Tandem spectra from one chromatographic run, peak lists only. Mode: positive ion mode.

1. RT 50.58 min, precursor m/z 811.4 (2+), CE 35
# above 40% of base peak
680.1; 736.6
# 10-40%
666.2; 737.5; 788.2; 1164.5
# below 10%
308.2; 681.1; 722.4; 723.1; 727.7; 728.5; 789.0; 793.2; 794.1; 801.4; 802.0; 994.5; 995.5; 1065.5; 1066.5; 1165.6; 1166.6; 1221.6; 1222.6

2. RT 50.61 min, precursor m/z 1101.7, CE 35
# above 40% of base peak
665.3
# 10-40%
485.3; 607.3; 647.3; 1043.6; 1083.6
# below 10%
339.2; 391.3; 486.3; 504.2; 514.3; 536.3; 598.4; 632.4; 637.4; 745.4; 834.3; 859.3; 891.4; 892.4; 970.4; 988.4; 1042.9

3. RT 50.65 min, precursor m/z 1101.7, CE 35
# above 40% of base peak
665.3
# 10-40%
485.3; 647.3; 1043.4; 1083.6
# below 10%
339.3; 391.3; 486.2; 504.3; 514.3; 536.2; 598.4; 607.3; 619.5; 632.4; 745.4; 834.4; 873.4; 891.4; 892.4; 970.5; 988.5; 1073.6

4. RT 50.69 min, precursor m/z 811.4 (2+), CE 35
# above 40% of base peak
680.5; 736.4; 737.1
# 10-40%
666.2; 679.8; 723.1; 787.8; 788.4; 1065.5; 1164.6; 1165.6; 1221.6
# below 10%
308.2; 456.2; 538.3; 667.0; 722.4; 727.7; 738.0; 789.1; 793.2; 794.1; 801.8; 994.5; 995.5; 1066.5; 1166.6; 1222.6

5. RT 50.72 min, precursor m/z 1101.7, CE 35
# above 40% of base peak
665.3
# 10-40%
485.3; 647.3; 1043.5; 1083.6
# below 10%
339.3; 486.3; 504.3; 514.4; 598.4; 607.3; 632.3; 745.4; 834.3; 891.5; 892.4; 970.5; 988.4; 1073.5; 1083.0

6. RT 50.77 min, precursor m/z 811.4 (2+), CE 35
# above 40% of base peak
736.7
# 10-40%
679.9; 680.6; 722.7; 737.4; 788.2; 1164.5; 1165.5
# below 10%
308.3; 456.2; 665.9; 666.6; 727.8; 789.0; 793.2; 794.1; 801.9; 994.5; 1065.5; 1066.5; 1166.6; 1221.5; 1222.5

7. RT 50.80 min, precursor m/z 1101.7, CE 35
# above 40% of base peak
665.3
# 10-40%
485.3; 647.4; 1043.5; 1083.6
# below 10%
339.2; 391.3; 486.3; 504.2; 514.4; 536.3; 598.3; 607.3; 632.3; 745.3; 859.3; 891.4; 892.4; 970.4; 988.5; 1073.5

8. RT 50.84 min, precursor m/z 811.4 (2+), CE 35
# above 40% of base peak
680.1; 736.7
# 10-40%
666.2; 681.0; 722.7; 737.5; 788.2; 1164.6; 1165.6
# below 10%
308.3; 667.0; 723.5; 727.8; 728.7; 789.0; 793.2; 794.1; 801.5; 802.1; 994.4; 995.5; 1065.5; 1066.5; 1166.6; 1221.5; 1222.6; 1223.6

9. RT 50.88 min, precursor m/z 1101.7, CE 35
# above 40% of base peak
665.3
# 10-40%
485.3; 607.3; 647.4; 1043.5; 1083.6
# below 10%
339.3; 372.3; 391.4; 486.3; 504.3; 514.3; 536.3; 632.3; 745.4; 834.5; 891.3; 892.5; 970.5; 988.5

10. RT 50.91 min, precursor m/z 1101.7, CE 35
# above 40% of base peak
665.3
# 10-40%
485.3; 647.4; 1043.4; 1083.6
# below 10%
339.3; 391.3; 486.3; 504.2; 514.3; 536.4; 598.2; 607.4; 619.3; 745.5; 859.2; 891.4; 892.4; 970.4; 988.5; 1073.6

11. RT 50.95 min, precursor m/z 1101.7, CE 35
# above 40% of base peak
665.3
# 10-40%
485.3; 647.4; 1043.4; 1083.6
# below 10%
339.3; 372.3; 391.4; 486.2; 504.3; 514.3; 598.3; 607.3; 619.3; 632.4; 745.2; 859.3; 891.4; 892.5; 970.5; 988.5; 1073.5

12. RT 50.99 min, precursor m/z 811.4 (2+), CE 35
# above 40% of base peak
680.2; 736.7
# 10-40%
666.2; 722.8; 737.5; 788.6; 1164.5; 1165.5
# below 10%
308.1; 456.2; 667.0; 681.1; 723.5; 727.7; 728.5; 787.8; 793.2; 794.1; 801.8; 994.4; 995.5; 1065.5; 1066.5; 1166.6; 1221.6; 1222.6

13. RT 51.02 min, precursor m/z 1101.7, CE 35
# above 40% of base peak
665.3
# 10-40%
485.3; 607.4; 647.3; 1043.5; 1083.7
# below 10%
339.2; 372.3; 391.3; 486.3; 504.3; 514.3; 598.4; 632.3; 745.3; 834.4; 891.4; 892.5; 970.5; 988.5; 1073.5

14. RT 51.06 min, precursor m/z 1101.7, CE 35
# above 40% of base peak
665.3
# 10-40%
485.3; 647.4; 1043.4; 1083.6
# below 10%
339.2; 372.3; 391.2; 486.3; 504.3; 536.3; 598.4; 607.3; 619.5; 632.2; 637.5; 745.3; 875.3; 891.4; 892.4; 970.5; 988.4; 1073.5

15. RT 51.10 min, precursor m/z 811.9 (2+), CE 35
# above 40% of base peak
680.4; 736.9
# 10-40%
666.8; 681.1; 722.9; 737.6; 788.6; 793.8; 1165.6
# below 10%
308.2; 666.1; 723.6; 728.2; 789.6; 794.7; 802.2; 994.4; 995.5; 1065.5; 1066.5; 1067.5; 1164.5; 1166.6; 1221.6; 1222.6; 1223.6

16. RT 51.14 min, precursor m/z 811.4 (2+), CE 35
# above 40% of base peak
680.2; 736.7
# 10-40%
666.2; 681.1; 723.1; 737.5; 788.3; 1164.5; 1165.5
# below 10%
308.1; 456.2; 667.0; 671.5; 722.4; 727.8; 728.5; 789.1; 793.3; 794.0; 802.0; 994.5; 995.4; 1065.5; 1066.5; 1166.5; 1221.6; 1222.6; 1223.6

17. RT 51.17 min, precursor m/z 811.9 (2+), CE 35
# above 40% of base peak
680.3; 736.8; 737.5
# 10-40%
666.3; 681.0; 722.9; 788.6; 793.7; 1165.6; 1166.6
# below 10%
308.2; 666.9; 723.6; 728.2; 729.1; 789.5; 794.6; 802.3; 994.5; 995.5; 1065.5; 1066.5; 1067.5; 1164.5; 1167.6; 1221.5; 1222.6; 1223.6

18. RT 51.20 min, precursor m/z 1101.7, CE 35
# above 40% of base peak
665.3
# 10-40%
485.3; 647.4; 1043.5; 1083.6
# below 10%
339.2; 372.3; 391.3; 486.4; 504.2; 514.3; 536.2; 598.3; 607.3; 632.3; 637.4; 745.3; 891.5; 892.4; 970.4; 988.5; 1073.5

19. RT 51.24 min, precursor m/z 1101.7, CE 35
# above 40% of base peak
665.3
# 10-40%
485.3; 647.3; 1043.4; 1083.7
# below 10%
339.2; 357.1; 391.3; 486.2; 504.2; 514.3; 536.3; 598.4; 607.2; 632.3; 745.3; 834.3; 859.4; 891.4; 892.5; 970.4; 988.5

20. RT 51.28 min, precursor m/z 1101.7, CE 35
# above 40% of base peak
665.3
# 10-40%
485.3; 647.3; 1043.4; 1083.7
# below 10%
339.2; 372.2; 391.2; 486.3; 504.4; 514.3; 536.3; 598.4; 607.3; 632.3; 745.3; 875.3; 891.4; 892.5; 970.4; 988.5

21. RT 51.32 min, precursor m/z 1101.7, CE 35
# above 40% of base peak
665.3
# 10-40%
485.3; 607.3; 647.3; 1043.5; 1083.7
# below 10%
339.2; 357.2; 372.3; 391.3; 486.3; 504.3; 514.3; 536.2; 598.3; 632.4; 745.4; 834.4; 859.5; 891.5; 892.4; 970.5; 988.5; 1073.6

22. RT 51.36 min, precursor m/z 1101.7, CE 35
# above 40% of base peak
665.3
# 10-40%
485.3; 607.3; 647.3; 1043.5; 1083.6
# below 10%
339.3; 372.2; 391.3; 486.2; 504.3; 514.2; 598.4; 619.3; 632.4; 745.3; 859.4; 891.4; 892.5; 970.4; 988.4; 1073.5

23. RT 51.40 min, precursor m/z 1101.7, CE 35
# above 40% of base peak
665.3
# 10-40%
485.3; 607.4; 647.3; 1043.5; 1083.7
# below 10%
339.2; 372.2; 391.3; 486.3; 504.3; 514.3; 536.3; 598.4; 619.3; 632.3; 745.2; 834.5; 891.4; 892.4; 970.5; 988.5; 1073.4

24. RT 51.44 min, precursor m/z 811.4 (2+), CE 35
# above 40% of base peak
680.2; 736.7
# 10-40%
722.7; 737.5; 788.2; 1164.5; 1165.6
# below 10%
308.2; 665.8; 666.6; 681.0; 723.5; 727.8; 728.4; 789.0; 793.6; 801.8; 994.4; 995.5; 1065.4; 1066.5; 1166.5; 1221.6; 1222.6

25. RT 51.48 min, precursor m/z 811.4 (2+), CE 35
# above 40% of base peak
736.7
# 10-40%
666.6; 679.9; 680.6; 722.7; 737.5; 788.2; 1164.5; 1165.6
# below 10%
308.2; 665.9; 723.5; 727.8; 728.6; 789.0; 792.8; 793.5; 794.2; 801.7; 994.4; 995.5; 1065.5; 1066.5; 1166.5; 1221.5; 1222.6

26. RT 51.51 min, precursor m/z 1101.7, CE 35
# above 40% of base peak
665.3
# 10-40%
485.4; 607.4; 647.4; 1043.6; 1083.7
# below 10%
339.2; 357.2; 372.4; 486.3; 504.4; 514.3; 536.3; 598.4; 619.3; 632.4; 745.4; 834.3; 875.5; 891.4; 892.4; 970.4; 988.5; 1043.0

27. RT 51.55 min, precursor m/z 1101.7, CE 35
# above 40% of base peak
665.3
# 10-40%
485.3; 647.3; 1043.4; 1083.6
# below 10%
339.1; 372.2; 391.2; 486.3; 504.3; 514.2; 536.3; 598.4; 607.2; 632.4; 637.4; 745.2; 834.3; 891.4; 892.4; 970.4; 988.4; 1073.6

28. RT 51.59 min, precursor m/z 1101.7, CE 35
# above 40% of base peak
665.3
# 10-40%
485.3; 647.3; 1043.5; 1083.6
# below 10%
339.2; 391.3; 486.2; 504.2; 514.3; 598.5; 607.3; 632.4; 745.3; 859.4; 891.4; 892.5; 970.5; 988.4; 1073.5

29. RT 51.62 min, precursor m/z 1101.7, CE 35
# above 40% of base peak
665.4
# 10-40%
485.3; 607.3; 647.3; 1043.5; 1083.6
# below 10%
339.2; 372.3; 391.3; 486.3; 504.3; 514.3; 598.4; 632.3; 745.4; 834.4; 891.4; 892.3; 970.4; 988.6; 1073.5

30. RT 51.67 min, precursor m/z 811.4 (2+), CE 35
# above 40% of base peak
680.2; 736.7
# 10-40%
666.2; 722.7; 737.4; 788.2; 1164.5; 1165.6
# below 10%
308.2; 538.2; 667.0; 671.4; 681.0; 723.5; 727.8; 789.0; 792.8; 793.4; 794.1; 802.1; 994.5; 995.5; 1065.5; 1066.6; 1166.6; 1221.6; 1222.6; 1223.6

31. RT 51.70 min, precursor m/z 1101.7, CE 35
# above 40% of base peak
665.3
# 10-40%
485.3; 607.3; 647.3; 1043.4; 1083.7
# below 10%
339.2; 372.3; 391.3; 486.3; 504.3; 514.3; 536.3; 632.4; 637.4; 745.3; 834.5; 873.6; 891.4; 892.4; 970.4; 988.4; 1073.5

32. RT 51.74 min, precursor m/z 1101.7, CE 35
# above 40% of base peak
665.3
# 10-40%
485.3; 647.4; 1043.4; 1083.6
# below 10%
339.2; 391.2; 486.3; 504.3; 514.3; 536.3; 598.4; 607.2; 619.3; 632.4; 637.4; 745.3; 834.3; 859.4; 891.4; 892.4; 970.6; 988.6; 1073.4

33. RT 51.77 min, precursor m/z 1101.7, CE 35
# above 40% of base peak
665.3
# 10-40%
485.3; 647.3; 1043.4; 1083.6
# below 10%
339.3; 357.2; 391.2; 486.3; 504.3; 514.3; 536.2; 598.3; 607.3; 632.3; 745.3; 859.4; 891.5; 892.5; 970.4; 988.6; 1073.6

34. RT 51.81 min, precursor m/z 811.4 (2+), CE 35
# above 40% of base peak
736.7
# 10-40%
679.9; 680.5; 722.7; 737.5; 788.2; 1164.5
# below 10%
308.2; 665.9; 666.6; 723.6; 727.7; 728.5; 789.0; 793.3; 794.0; 801.7; 994.4; 995.5; 1065.5; 1066.5; 1165.6; 1166.6; 1221.6; 1222.6

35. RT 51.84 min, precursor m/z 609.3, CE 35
# above 40% of base peak
397.3; 448.2
# 10-40%
195.1; 365.2; 436.1; 577.3
# below 10%
174.1; 236.1; 348.3; 366.3; 368.2; 396.4; 434.1; 591.5; 592.4

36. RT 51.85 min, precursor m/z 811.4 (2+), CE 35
# above 40% of base peak
680.2; 736.7
# 10-40%
666.2; 681.0; 722.7; 737.5; 788.2; 1164.6; 1165.6
# below 10%
308.2; 456.3; 667.1; 723.5; 727.8; 728.5; 789.0; 793.2; 794.0; 801.7; 994.5; 995.5; 1065.5; 1066.5; 1166.6; 1221.6; 1222.6

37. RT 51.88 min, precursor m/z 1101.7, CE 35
# above 40% of base peak
665.3
# 10-40%
485.3; 607.3; 647.3; 1043.4; 1083.6
# below 10%
339.2; 391.3; 486.2; 504.3; 514.2; 536.3; 598.4; 619.4; 632.4; 745.3; 834.2; 859.5; 891.3; 892.3; 970.5; 988.5; 1073.6

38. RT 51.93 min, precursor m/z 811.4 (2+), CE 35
# above 40% of base peak
680.2; 736.7
# 10-40%
666.1; 722.7; 737.5; 788.2; 1164.5; 1165.6
# below 10%
308.2; 456.3; 667.0; 681.0; 723.5; 727.8; 728.6; 780.2; 789.0; 793.2; 794.1; 801.7; 994.4; 995.5; 1065.5; 1066.5; 1166.6; 1221.6; 1222.6

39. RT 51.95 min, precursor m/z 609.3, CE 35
# above 40% of base peak
397.2; 448.3
# 10-40%
195.1; 365.2; 436.2; 577.4
# below 10%
174.1; 236.2; 336.2; 348.2; 366.3; 368.2; 395.2; 434.2; 591.2; 592.2

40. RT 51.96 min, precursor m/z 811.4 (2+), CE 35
# above 40% of base peak
680.1; 736.6
# 10-40%
666.1; 722.7; 737.5; 788.2; 1164.5; 1165.6
# below 10%
308.2; 667.0; 681.0; 727.8; 789.0; 793.2; 794.0; 801.8; 994.5; 995.5; 1065.5; 1066.5; 1166.6; 1221.6; 1222.6

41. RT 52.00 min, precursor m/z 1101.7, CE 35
# above 40% of base peak
665.3
# 10-40%
485.3; 607.4; 647.3; 1043.5; 1083.6
# below 10%
339.2; 357.2; 391.2; 486.3; 504.3; 514.3; 536.3; 598.4; 632.3; 745.3; 834.4; 891.4; 892.4; 970.5; 988.5; 1073.5

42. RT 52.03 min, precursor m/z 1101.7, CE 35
# above 40% of base peak
665.3
# 10-40%
485.3; 647.3; 1043.5; 1083.5
# below 10%
339.2; 372.2; 391.2; 486.2; 504.2; 514.4; 536.3; 598.4; 607.3; 632.4; 637.4; 745.4; 891.4; 892.5; 970.4; 988.4; 1073.4

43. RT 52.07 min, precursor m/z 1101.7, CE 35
# above 40% of base peak
665.3
# 10-40%
485.3; 647.3; 1043.5; 1083.6
# below 10%
339.2; 372.2; 391.4; 486.3; 504.4; 514.3; 536.2; 598.4; 607.3; 632.4; 745.3; 859.4; 891.4; 892.4; 970.5; 988.5; 1073.5

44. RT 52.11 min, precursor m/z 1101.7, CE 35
# above 40% of base peak
665.3
# 10-40%
485.3; 607.4; 647.3; 1043.4; 1083.6
# below 10%
339.2; 357.2; 372.3; 391.3; 486.3; 504.3; 514.3; 536.3; 598.3; 632.3; 745.3; 891.4; 892.4; 970.4; 988.6

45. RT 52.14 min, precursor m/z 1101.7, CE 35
# above 40% of base peak
665.3
# 10-40%
485.3; 647.4; 1043.5; 1083.6
# below 10%
339.2; 357.3; 372.2; 391.3; 486.3; 504.3; 514.2; 536.3; 598.3; 607.3; 632.3; 745.3; 834.4; 891.4; 892.4; 970.6; 988.4; 1073.6

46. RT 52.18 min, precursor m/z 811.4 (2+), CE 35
# above 40% of base peak
680.6; 736.7
# 10-40%
666.2; 679.9; 722.8; 737.5; 788.2; 1164.5; 1165.5
# below 10%
308.3; 667.0; 723.5; 728.1; 789.1; 793.3; 794.0; 801.9; 994.5; 995.5; 1065.5; 1066.5; 1166.5; 1221.6; 1222.6; 1223.6

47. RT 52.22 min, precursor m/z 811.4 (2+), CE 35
# above 40% of base peak
736.6
# 10-40%
679.8; 680.6; 722.7; 737.5; 788.2; 1164.5; 1165.6
# below 10%
308.2; 665.9; 666.6; 723.6; 727.7; 728.5; 789.1; 792.8; 793.6; 801.8; 994.5; 1065.5; 1066.5; 1166.5; 1221.5; 1222.6

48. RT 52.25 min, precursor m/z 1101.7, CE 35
# above 40% of base peak
665.3
# 10-40%
485.3; 647.3; 1043.4; 1083.6
# below 10%
339.3; 391.3; 486.3; 504.2; 514.3; 536.3; 598.4; 607.3; 632.4; 745.3; 834.5; 891.4; 892.4; 970.5; 988.6; 1073.7

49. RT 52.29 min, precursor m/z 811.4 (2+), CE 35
# above 40% of base peak
736.7
# 10-40%
666.1; 679.9; 680.6; 722.7; 737.5; 788.3; 1164.5; 1165.6
# below 10%
308.3; 667.0; 723.5; 727.8; 728.6; 789.0; 793.2; 793.9; 801.8; 994.5; 995.5; 1065.5; 1066.5; 1166.7; 1221.6; 1222.6; 1223.6

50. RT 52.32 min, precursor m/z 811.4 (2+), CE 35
# above 40% of base peak
680.2; 736.8
# 10-40%
666.5; 722.8; 788.6; 1164.6; 1165.6
# below 10%
308.2; 665.9; 681.0; 723.5; 728.0; 787.9; 793.2; 794.0; 801.8; 994.5; 995.5; 1065.5; 1066.6; 1166.6; 1221.6; 1222.6; 1223.7

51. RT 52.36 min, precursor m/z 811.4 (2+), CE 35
# above 40% of base peak
680.5; 736.8
# 10-40%
666.3; 679.9; 722.8; 737.5; 788.3; 1164.5; 1165.6
# below 10%
308.2; 667.0; 723.6; 727.8; 728.5; 736.2; 789.0; 793.6; 794.4; 801.8; 994.5; 995.5; 1065.5; 1066.5; 1067.5; 1166.6; 1221.5; 1222.6; 1223.6

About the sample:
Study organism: Jatropha curcas
MS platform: LTQ-FT (Thermo Fisher Scientific)
Sample: organism: Jatropha curcas; isolate: KDRI2022_MSR1_SSP003; tissue: leaf
Dataset: Jatropha curcas leaf metabolite analysis
